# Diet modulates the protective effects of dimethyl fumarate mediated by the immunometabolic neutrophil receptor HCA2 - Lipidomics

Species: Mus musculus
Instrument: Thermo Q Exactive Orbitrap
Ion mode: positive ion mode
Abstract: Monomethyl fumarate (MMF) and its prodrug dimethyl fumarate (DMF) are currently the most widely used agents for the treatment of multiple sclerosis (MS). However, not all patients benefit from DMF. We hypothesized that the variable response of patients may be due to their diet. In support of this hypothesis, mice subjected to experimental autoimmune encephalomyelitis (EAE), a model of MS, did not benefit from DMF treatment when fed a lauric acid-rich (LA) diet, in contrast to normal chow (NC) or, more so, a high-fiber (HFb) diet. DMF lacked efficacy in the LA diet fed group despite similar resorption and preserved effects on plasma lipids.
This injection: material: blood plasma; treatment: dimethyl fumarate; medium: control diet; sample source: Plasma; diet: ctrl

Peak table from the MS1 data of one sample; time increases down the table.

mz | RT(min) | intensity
586.541 | 14.50 | 2.5e5
612.556 | 14.55 | 8.9e6
986.720 | 14.55 | 5.3e6
1147.981 | 14.55 | 3.1e6
730.574 | 14.55 | 2.3e6
1506.901 | 14.55 | 1.1e6
640.623 | 14.55 | 9.8e5
313.273 | 14.55 | 9.7e5
685.498 | 14.55 | 7.8e5
752.557 | 14.55 | 5.2e5
1008.702 | 14.55 | 4.9e5
627.533 | 14.55 | 4.6e5
1186.017 | 14.55 | 3.8e5
774.540 | 14.55 | 3.3e5
1030.684 | 14.55 | 3.2e5
933.714 | 14.55 | 2.4e5
1212.034 | 14.60 | 4.9e6
667.526 | 14.60 | 4.4e6
828.587 | 14.60 | 2.9e6
665.586 | 14.60 | 2.1e6
850.569 | 14.60 | 1.7e6
617.583 | 14.60 | 1.7e6
662.571 | 14.60 | 1.3e6
633.485 | 14.60 | 1.2e6
1173.998 | 14.60 | 1.1e6
816.610 | 14.60 | 7.0e5
854.660 | 14.60 | 6.5e5
918.557 | 14.60 | 6.5e5
838.592 | 14.60 | 6.0e5
986.546 | 14.60 | 5.5e5
860.575 | 14.60 | 3.3e5
834.640 | 14.60 | 3.1e5
1054.534 | 14.60 | 2.7e5
697.575 | 14.60 | 2.3e5
1264.065 | 14.65 | 8.1e6
1238.049 | 14.65 | 8.0e6
339.289 | 14.65 | 2.9e6
719.558 | 14.65 | 1.1e6
621.545 | 14.65 | 5.8e5
774.636 | 14.70 | 1.1e7
796.618 | 14.70 | 1.9e6
872.649 | 14.70 | 1.3e6
1456.201 | 14.75 | 8.9e6
850.666 | 14.75 | 8.2e6
846.632 | 14.75 | 6.7e6
798.636 | 14.75 | 5.2e6
971.639 | 14.75 | 2.7e6
802.572 | 14.75 | 1.7e6
1430.186 | 14.75 | 1.2e6
920.643 | 14.75 | 1.1e6
916.677 | 14.75 | 1.0e6
820.617 | 14.75 | 7.2e5
781.556 | 14.75 | 3.7e5
1648.842 | 14.78 | 9.5e6
1716.327 | 14.78 | 5.6e6
1275.996 | 14.78 | 5.3e6
828.643 | 14.78 | 4.6e6
851.636 | 14.78 | 4.3e6
1593.263 | 14.78 | 3.8e6
1659.307 | 14.78 | 2.2e6
1231.013 | 14.78 | 2.0e6
1716.828 | 14.78 | 2.0e6
776.590 | 14.78 | 1.9e6
1643.280 | 14.78 | 1.7e6
1615.242 | 14.78 | 1.5e6
1633.296 | 14.78 | 1.4e6
1785.314 | 14.78 | 1.2e6
1247.989 | 14.78 | 1.1e6
1691.322 | 14.78 | 1.1e6
1619.277 | 14.78 | 1.0e6
1631.787 | 14.78 | 9.3e5
1637.227 | 14.78 | 9.0e5
1284.491 | 14.78 | 8.9e5
718.608 | 14.78 | 8.4e5
904.152 | 14.78 | 7.3e5
1784.312 | 14.78 | 6.8e5
770.641 | 14.78 | 6.5e5
1677.290 | 14.78 | 5.7e5
1609.295 | 14.78 | 5.6e5
1305.479 | 14.78 | 5.4e5
1655.327 | 14.78 | 4.8e5
860.650 | 14.78 | 4.3e5
1613.334 | 14.78 | 4.2e5
1282.483 | 14.78 | 4.1e5
1041.634 | 14.78 | 3.0e5
876.681 | 14.82 | 6.4e6
962.718 | 14.82 | 4.4e6
744.625 | 14.82 | 3.8e6
836.164 | 14.82 | 2.9e6
1637.331 | 14.82 | 2.8e6
1637.851 | 14.82 | 2.5e6
1775.395 | 14.82 | 2.2e6
795.673 | 14.82 | 1.9e6
1682.333 | 14.82 | 1.8e6
1309.989 | 14.82 | 1.6e6
2297.597 | 14.82 | 1.2e6
1797.377 | 14.82 | 1.2e6
1644.788 | 14.82 | 8.6e5
870.162 | 14.82 | 8.5e5
1654.828 | 14.82 | 8.2e5
1270.986 | 14.82 | 7.9e5
1466.904 | 14.82 | 7.6e5
1664.324 | 14.82 | 7.5e5
1180.668 | 14.82 | 3.0e5
1506.897 | 14.86 | 1.0e7
1995.948 | 14.86 | 2.0e6
1577.619 | 14.86 | 1.8e6
1182.274 | 14.86 | 1.3e6
1588.612 | 14.86 | 1.1e6
872.730 | 14.86 | 9.9e5
897.633 | 14.86 | 6.9e5
1318.983 | 14.86 | 3.3e5
732.588 | 14.93 | 2.3e6
1039.627 | 14.93 | 1.5e6
591.570 | 14.93 | 1.1e6
893.622 | 14.93 | 9.8e5
898.666 | 14.93 | 8.3e5
1107.616 | 14.93 | 6.6e5
1603.303 | 14.93 | 6.4e5
775.935 | 14.93 | 5.3e5
754.569 | 14.93 | 5.1e5
1053.642 | 14.93 | 4.7e5
1468.921 | 14.93 | 4.6e5
985.656 | 14.93 | 4.6e5
902.699 | 14.93 | 3.6e5
669.542 | 14.98 | 2.3e6
1482.217 | 14.98 | 1.9e6
890.661 | 14.98 | 1.6e6
794.642 | 14.98 | 1.2e6
1625.291 | 14.98 | 1.1e6
629.549 | 14.98 | 1.0e6
664.586 | 14.98 | 9.2e5
766.606 | 14.98 | 6.6e5
961.610 | 14.98 | 4.1e5
812.613 | 15.02 | 7.9e6
838.628 | 15.02 | 5.4e6
1622.328 | 15.02 | 4.8e6
842.662 | 15.02 | 2.5e6
994.724 | 15.02 | 2.1e6
1600.351 | 15.02 | 1.5e6
1229.999 | 15.02 | 1.0e6
1599.272 | 15.02 | 9.1e5
906.617 | 15.02 | 7.4e5
616.563 | 15.02 | 5.8e5
771.642 | 15.02 | 5.3e5
864.644 | 15.02 | 5.0e5
844.670 | 15.02 | 4.0e5
948.589 | 15.02 | 3.0e5
963.618 | 15.02 | 2.3e5
877.638 | 15.07 | 7.9e6
1596.310 | 15.07 | 4.4e6
756.590 | 15.07 | 4.2e6
643.526 | 15.07 | 3.2e6
603.534 | 15.07 | 1.6e6
1430.185 | 15.07 | 1.5e6
638.572 | 15.07 | 1.5e6
880.601 | 15.07 | 1.3e6
819.693 | 15.07 | 1.2e6
825.622 | 15.07 | 1.1e6
1574.330 | 15.07 | 9.6e5
894.628 | 15.07 | 9.2e5
750.577 | 15.07 | 8.9e5
1215.991 | 15.07 | 8.6e5
778.573 | 15.07 | 6.9e5
823.158 | 15.07 | 6.5e5
867.609 | 15.07 | 6.1e5
1203.986 | 15.07 | 6.0e5
1610.302 | 15.07 | 5.8e5
810.153 | 15.07 | 5.7e5
1690.314 | 15.07 | 4.9e5
769.656 | 15.07 | 4.8e5
1640.250 | 15.07 | 3.8e5
800.620 | 15.07 | 3.7e5
800.553 | 15.07 | 3.6e5
615.569 | 15.07 | 3.3e5
1030.600 | 15.07 | 2.6e5
846.717 | 15.07 | 2.3e5
932.634 | 15.07 | 1.9e5
822.633 | 15.12 | 4.6e6
641.586 | 15.12 | 3.4e6
804.587 | 15.12 | 2.6e6
945.626 | 15.12 | 1.9e6
826.568 | 15.12 | 1.6e6
1569.267 | 15.12 | 1.1e6
1013.613 | 15.12 | 1.0e6
1613.230 | 15.12 | 6.9e5
1591.246 | 15.12 | 6.9e5
1081.600 | 15.12 | 6.6e5
933.715 | 15.12 | 6.4e5
894.558 | 15.12 | 6.3e5
601.516 | 15.12 | 6.2e5
670.634 | 15.12 | 6.0e5
959.639 | 15.12 | 4.8e5
854.665 | 15.12 | 4.0e5
962.542 | 15.12 | 3.9e5
935.593 | 15.12 | 3.0e5
1095.618 | 15.12 | 2.9e5
668.595 | 15.18 | 4.4e6
1619.328 | 15.18 | 3.6e6
628.603 | 15.18 | 2.0e6
